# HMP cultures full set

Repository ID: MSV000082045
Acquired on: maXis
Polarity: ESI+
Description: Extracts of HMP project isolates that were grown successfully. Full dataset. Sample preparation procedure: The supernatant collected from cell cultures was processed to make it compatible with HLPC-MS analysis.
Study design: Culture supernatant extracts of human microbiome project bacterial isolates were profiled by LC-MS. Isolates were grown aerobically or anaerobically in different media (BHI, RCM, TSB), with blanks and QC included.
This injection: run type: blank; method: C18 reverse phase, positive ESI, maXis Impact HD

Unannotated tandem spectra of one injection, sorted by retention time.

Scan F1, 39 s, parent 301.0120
221.0568 ... 100
186.0900 ... 40
223.0502 ... 35
108.0723 ... 12
271.0902 ... 12
184.0596 ... 11
263.9089 ... 10
295.8733 ... 10
259.2521 ... 10
289.1013 ... 9
205.9864 ... 8
133.0538 ... 8
179.0260 ... 8
134.0566 ... 7

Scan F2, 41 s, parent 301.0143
221.0587 ... 100
186.0876 ... 35
185.0797 ... 27
223.0538 ... 15
277.0931 ... 10
197.1272 ... 8
246.9420 ... 8
109.0641 ... 7
170.8974 ... 7
108.0686 ... 7
144.0521 ... 7
184.0847 ... 7
107.0576 ... 7
166.9026 ... 7

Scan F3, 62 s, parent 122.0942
105.0685 ... 100
106.0723 ... 19
103.0511 ... 12
122.0956 ... 12
104.0071 ... 12
105.9313 ... 11
75.0240 ... 9

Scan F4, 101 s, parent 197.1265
197.1284 ... 100
98.0578 ... 14
154.0738 ... 13
192.9795 ... 12
186.9597 ... 10
180.0972 ... 9
83.0857 ... 9
140.0282 ... 9
112.0270 ... 8
169.1220 ... 7
168.9234 ... 7
158.9693 ... 7
139.0697 ... 6
114.9682 ... 6

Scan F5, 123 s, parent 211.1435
211.1411 ... 100
86.0947 ... 16
186.9623 ... 16
168.9046 ... 10
198.1339 ... 9
88.0720 ... 8
179.9518 ... 8
162.0099 ... 6
138.1208 ... 5
98.0916 ... 5
183.1503 ... 4

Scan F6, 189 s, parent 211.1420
211.1433 ... 100
154.0719 ... 22
114.0876 ... 18
86.0960 ... 18
137.0596 ... 13
193.1286 ... 12
156.0324 ... 11
111.0432 ... 10
123.0403 ... 9
126.0385 ... 8
206.0421 ... 8
124.0049 ... 7
203.0348 ... 7
127.0884 ... 7

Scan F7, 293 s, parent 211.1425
211.1410 ... 100
158.0522 ... 14
86.0965 ... 14
84.9593 ... 11
127.0843 ... 10
133.9658 ... 7
206.0162 ... 6

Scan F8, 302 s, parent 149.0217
149.0215 ... 100
121.0367 ... 22
95.0238 ... 6
93.0333 ... 6

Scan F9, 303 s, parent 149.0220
149.0210 ... 100
121.0228 ... 28
107.0163 ... 12
84.9570 ... 11
122.0430 ... 11
126.9586 ... 9

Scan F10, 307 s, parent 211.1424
211.1413 ... 100
98.0582 ... 24
86.0955 ... 16
183.1506 ... 10
114.0904 ... 9
129.9253 ... 8
164.9766 ... 8
170.9551 ... 8
149.9419 ... 7
155.1622 ... 6

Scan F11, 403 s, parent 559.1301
559.1280 ... 100
355.0684 ... 20
207.0383 ... 14
223.0669 ... 12
301.2173 ... 11
357.0605 ... 8
238.1340 ... 7
227.0644 ... 7
410.1674 ... 7
303.0243 ... 6
300.0588 ... 6
445.1069 ... 6
184.9410 ... 5
183.0957 ... 5

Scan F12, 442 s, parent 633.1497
633.1529 ... 100
357.0679 ... 12
225.0457 ... 11
223.0664 ... 6
301.0577 ... 6
372.0966 ... 6
373.0890 ... 5
229.0279 ... 5
355.0674 ... 5
298.0795 ... 4
299.0577 ... 4
285.0173 ... 4
372.1246 ... 4
301.0942 ... 4

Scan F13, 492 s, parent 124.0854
124.0865 ... 100
83.0571 ... 10
107.0584 ... 3

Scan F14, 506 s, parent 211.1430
170.1917 ... 100
86.0949 ... 91
155.1614 ... 65
168.0817 ... 60
81.0662 ... 49
197.0993 ... 35
98.0614 ... 29

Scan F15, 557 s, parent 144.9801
121.9626 ... 100
123.9616 ... 23
131.9602 ... 22
144.9823 ... 10
102.0642 ... 7
102.0900 ... 6
119.9709 ... 6
123.8535 ... 6
122.9639 ... 4

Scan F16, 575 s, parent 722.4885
685.4345 ... 100
495.2645 ... 54
663.4554 ... 43
439.2009 ... 28
664.4525 ... 22
327.0762 ... 14
686.4313 ... 14
607.3905 ... 13
383.1422 ... 12
496.2761 ... 12
440.2035 ... 11
552.3325 ... 8
551.3213 ... 8
608.3846 ... 8

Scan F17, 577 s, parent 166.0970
166.0955 ... 100
124.0874 ... 43
125.0732 ... 32
83.0557 ... 20
139.1225 ... 20
120.0819 ... 19
149.0676 ... 14

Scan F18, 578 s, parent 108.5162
108.5166 ... 100
99.5115 ... 73

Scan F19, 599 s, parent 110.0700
110.0684 ... 100
99.5136 ... 7
96.0058 ... 7

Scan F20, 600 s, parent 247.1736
124.0897 ... 100
128.9705 ... 12
148.1144 ... 11
188.1151 ... 10
233.1038 ... 10
112.0491 ... 9
165.1104 ... 9
176.1463 ... 9
186.1101 ... 8
189.1442 ... 8
80.9531 ... 8
198.1002 ... 8
202.1284 ... 8
107.9703 ... 8

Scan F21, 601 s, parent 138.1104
138.1102 ... 100
97.0814 ... 11
96.0736 ... 8
124.0815 ... 6
121.0808 ... 5
95.0614 ... 4
79.0566 ... 4
120.0609 ... 4
98.0651 ... 3
136.1123 ... 3

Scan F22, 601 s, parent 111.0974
111.0980 ... 100
82.0690 ... 5
93.0489 ... 4
109.0781 ... 4
97.0128 ... 4
88.0092 ... 4
